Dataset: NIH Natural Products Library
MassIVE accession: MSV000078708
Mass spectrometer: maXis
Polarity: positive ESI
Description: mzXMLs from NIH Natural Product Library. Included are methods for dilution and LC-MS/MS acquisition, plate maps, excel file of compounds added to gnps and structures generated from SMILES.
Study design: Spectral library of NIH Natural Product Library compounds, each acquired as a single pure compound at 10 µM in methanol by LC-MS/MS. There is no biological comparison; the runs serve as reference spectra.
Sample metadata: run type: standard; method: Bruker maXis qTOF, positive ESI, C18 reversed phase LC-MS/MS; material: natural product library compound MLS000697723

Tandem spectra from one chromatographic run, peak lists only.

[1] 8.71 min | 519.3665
[134.0191] 0.28
[170.0536] 0.17
[187.2038] 0.19
[227.0242] 0.19
[243.9359] 0.24
[257.2720] 0.17
[270.1315] 0.08
[270.3180] 0.16
[286.7481] 0.13
[295.1238] 0.22
[298.3432] 0.17
[309.9185] 0.21
[344.0770] 0.13
[357.1764] 0.14
[371.1646] 0.08
[385.1791] 0.20
[386.1915] 0.16
[386.3910] 0.16
[388.4673] 0.08
[407.2431] 0.40
[407.4328] 0.12
[407.8869] 0.09
[408.2428] 0.41
[409.2306] 0.19
[427.2821] 0.15
[437.2423] 0.15
[453.8784] 0.15
[464.2965] 0.16
[500.0894] 0.19
[516.2862] 0.15
[517.3708] 1.00
[517.5125] 0.20
[519.3660] 0.91

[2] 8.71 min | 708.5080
[107.9670] 0.20
[137.1291] 0.25
[158.9607] 0.20
[215.0936] 0.20
[216.9277] 0.19
[270.0890] 0.19
[280.0844] 0.20
[287.9871] 0.21
[305.1854] 0.20
[327.0696] 0.34
[371.1625] 0.32
[383.1413] 0.48
[384.1330] 0.20
[439.2042] 0.78
[440.2052] 0.47
[441.1966] 0.19
[444.2915] 0.21
[482.4574] 0.22
[495.2628] 0.70
[495.4889] 0.22
[496.2755] 0.33
[551.3261] 0.36
[552.3332] 0.19
[605.1747] 0.24
[605.3804] 0.19
[607.0808] 0.19
[607.3843] 1.00
[608.3551] 0.19
[608.4010] 0.23
[609.3989] 0.29
[641.3392] 0.21
[663.4528] 0.45
[664.4377] 0.26
[690.4411] 0.21
[705.5322] 0.22
[706.4781] 0.19

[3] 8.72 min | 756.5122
[98.0691] 0.10
[129.9878] 0.08
[135.0026] 0.11
[164.9151] 0.09
[184.8964] 0.10
[210.0850] 0.08
[213.1744] 0.10
[226.9576] 0.09
[265.9705] 0.07
[299.0692] 0.09
[301.2105] 0.08
[302.1370] 0.14
[320.9401] 0.08
[360.1589] 0.08
[401.9397] 0.07
[414.2711] 0.08
[423.2887] 0.07
[424.2105] 0.07
[425.2893] 0.08
[439.7808] 0.07
[472.2474] 0.09
[495.2766] 0.12
[521.3777] 0.07
[549.2446] 0.07
[552.8328] 0.08
[584.3883] 0.16
[647.4885] 0.08
[685.4313] 0.64
[686.4360] 1.00
[687.4411] 0.22
[688.4550] 0.08
[690.5410] 0.08
[696.5210] 0.09
[712.3651] 0.10
[713.3910] 0.11
[753.4869] 0.17

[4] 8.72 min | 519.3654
[124.1525] 0.12
[149.0378] 0.21
[212.1179] 0.17
[225.0464] 0.19
[230.2234] 0.10
[264.1461] 0.18
[270.3182] 0.19
[282.0533] 0.19
[285.2713] 0.13
[287.6867] 0.08
[293.3316] 0.10
[332.1359] 0.15
[340.2189] 0.16
[344.9638] 0.09
[365.0511] 0.10
[385.1637] 0.15
[395.1730] 0.13
[407.1318] 0.11
[407.2473] 0.67
[408.2507] 0.13
[409.2268] 0.14
[417.7990] 0.08
[463.3067] 0.15
[473.3381] 0.12
[501.3279] 0.12
[517.2141] 0.07
[517.3789] 0.46
[517.4404] 0.10
[517.4993] 0.07
[519.3652] 1.00

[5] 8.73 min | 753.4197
[123.0439] 0.06
[148.1232] 0.05
[198.1209] 0.06
[216.9308] 0.06
[217.0715] 0.05
[226.9554] 0.06
[233.1955] 0.06
[307.9037] 0.07
[317.1149] 0.06
[363.8770] 0.05
[387.2094] 0.07
[394.8802] 0.05
[495.2781] 0.05
[532.3143] 0.05
[575.3995] 0.05
[584.3834] 0.08
[585.3729] 0.06
[607.3831] 0.08
[653.3004] 0.05
[655.3209] 0.06
[679.3004] 0.05
[684.3675] 0.06
[685.4363] 1.00
[686.4451] 0.34
[687.4465] 0.11
[691.3519] 0.05
[694.3520] 0.09
[694.9045] 0.05
[695.3425] 0.17
[701.7789] 0.06
[709.3835] 0.44
[710.3820] 0.21
[711.3815] 0.32
[712.3787] 0.14
[712.3925] 0.06
[733.4582] 0.05

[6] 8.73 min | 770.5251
[95.0747] 0.05
[108.0803] 1.00
[109.0770] 0.39
[110.0785] 0.06
[111.0904] 0.06
[158.9620] 0.12
[197.9724] 0.06
[226.9104] 0.05
[226.9525] 0.16
[242.8523] 0.07
[243.9453] 0.06
[295.1137] 0.06
[315.3134] 0.09
[362.9285] 0.07
[363.9264] 0.05
[389.2172] 0.05
[394.2793] 0.08
[413.2509] 0.06
[435.6999] 0.06
[437.3008] 0.05
[439.1549] 0.06
[439.2073] 0.10
[441.2722] 0.06
[478.8752] 0.06
[495.2670] 0.16
[496.0875] 0.06
[551.3363] 0.06
[554.3314] 0.07
[649.5970] 0.05
[685.4371] 0.25
[686.4426] 0.14
[687.9440] 0.06
[703.4619] 0.06
[726.3925] 0.12
[736.5068] 0.05
[768.6760] 0.06

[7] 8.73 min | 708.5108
[129.9923] 0.18
[145.9559] 0.15
[268.9716] 0.18
[301.1449] 0.12
[303.7652] 0.13
[311.3027] 0.15
[319.8357] 0.18
[327.1346] 0.12
[380.7508] 0.20
[381.2597] 0.18
[383.1394] 0.26
[384.1361] 0.13
[421.2355] 0.13
[439.2033] 0.80
[440.1980] 0.24
[493.3428] 0.12
[495.2657] 1.00
[496.2681] 0.51
[551.3338] 0.39
[552.3386] 0.44
[553.2869] 0.13
[553.3305] 0.17
[606.1694] 0.13
[607.3827] 0.34
[608.3931] 0.36
[609.8404] 0.14
[623.4069] 0.13
[624.0581] 0.13
[641.4706] 0.17
[642.4238] 0.16
[662.4433] 0.13
[663.4604] 0.46
[664.4530] 0.12
[687.4626] 0.20
[688.4626] 0.23
[705.4902] 0.20

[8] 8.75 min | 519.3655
[129.9879] 0.19
[184.8857] 0.18
[186.8421] 0.14
[198.1322] 0.16
[252.8762] 0.15
[270.3184] 0.13
[274.1145] 0.24
[282.0502] 0.26
[295.1345] 0.17
[297.3543] 0.08
[303.0270] 0.08
[324.1718] 0.14
[333.1635] 0.12
[343.1367] 0.21
[349.1801] 0.14
[377.2638] 0.10
[381.1746] 0.19
[407.2477] 0.20
[408.1086] 0.09
[408.2172] 0.17
[408.2552] 0.21
[435.2143] 0.11
[459.3400] 0.04
[463.2976] 0.22
[516.2852] 0.15
[516.3641] 0.14
[516.3956] 0.18
[517.2824] 0.25
[517.3711] 1.00
[517.4500] 0.20
[517.8303] 0.08

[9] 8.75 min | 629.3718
[215.0910] 0.14
[243.1532] 0.18
[270.9798] 0.16
[284.8515] 0.17
[287.1977] 0.08
[296.3427] 0.14
[324.8315] 0.13
[327.0773] 0.12
[333.1925] 0.11
[335.2231] 0.12
[345.8112] 0.10
[371.2227] 0.14
[430.2088] 0.10
[469.1216] 0.13
[474.5257] 0.14
[487.2527] 0.13
[498.9825] 0.13
[519.3532] 0.18
[539.4794] 0.20
[546.4174] 0.13
[586.4429] 0.15
[587.3253] 0.18
[591.2727] 0.12
[614.4402] 0.13
[615.3879] 0.11
[623.1243] 0.12
[626.3279] 0.11
[626.4176] 0.19
[626.4774] 0.18
[626.5372] 0.19
[627.3545] 0.12
[627.4065] 0.13
[627.6436] 0.15
[629.3770] 1.00

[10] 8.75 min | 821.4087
[121.0782] 0.10
[153.0347] 0.13
[155.1372] 0.11
[155.1595] 0.10
[156.1652] 0.15
[157.9537] 0.11
[158.0999] 0.24
[158.1249] 0.10
[158.1564] 0.23
[159.1617] 0.10
[160.1138] 0.16
[161.1073] 0.88
[162.1259] 0.51
[164.1428] 0.17
[211.0828] 0.13
[217.1087] 0.10
[218.0993] 0.09
[279.0897] 0.10
[320.8762] 0.10
[342.3702] 0.12
[343.1994] 0.09
[448.2866] 0.09
[488.8371] 0.19
[489.3594] 0.12
[557.3397] 0.09
[607.4012] 0.19
[647.3726] 0.11
[685.4329] 1.00
[685.8372] 0.09
[686.4377] 0.84
[687.4388] 0.26
[704.4447] 0.12
[737.5503] 0.09
[751.4928] 0.11
[808.5641] 0.10
[819.5296] 0.11

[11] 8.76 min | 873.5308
[140.9630] 0.04
[142.0201] 0.04
[147.1583] 0.03
[161.2021] 0.04
[168.0645] 0.08
[171.0911] 0.04
[182.0818] 0.03
[183.0930] 0.03
[193.1132] 0.04
[195.0936] 0.04
[196.0581] 0.03
[204.1645] 0.04
[211.0865] 1.00
[211.1190] 0.11
[212.0906] 0.20
[212.1358] 0.08
[212.1723] 0.04
[213.1375] 0.10
[214.1202] 0.04
[214.1502] 0.04
[215.1224] 0.05
[215.2545] 0.03
[217.1046] 0.14
[221.0841] 0.03
[226.9528] 0.10
[229.0232] 0.03
[263.1897] 0.04
[362.1628] 0.03
[362.9264] 0.04
[368.1917] 0.03
[369.8817] 0.03
[464.8920] 0.04
[519.3850] 0.03
[545.3804] 0.04

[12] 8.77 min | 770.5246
[97.9057] 0.06
[108.0812] 1.00
[109.0760] 0.41
[110.0744] 0.05
[111.0896] 0.05
[155.0679] 0.06
[158.9652] 0.05
[194.9986] 0.06
[226.0031] 0.05
[226.9523] 0.19
[230.9309] 0.05
[281.1118] 0.06
[391.2977] 0.06
[438.2884] 0.07
[440.1989] 0.05
[474.1748] 0.05
[489.3068] 0.06
[605.2249] 0.05
[607.3865] 0.09
[632.1496] 0.05
[635.1205] 0.05
[663.4394] 0.06
[685.4354] 0.17
[686.4368] 0.06
[686.4539] 0.08
[687.4573] 0.05
[703.4311] 0.05
[727.3822] 0.07
[729.4703] 0.06
[766.5594] 0.05
[767.5516] 0.05
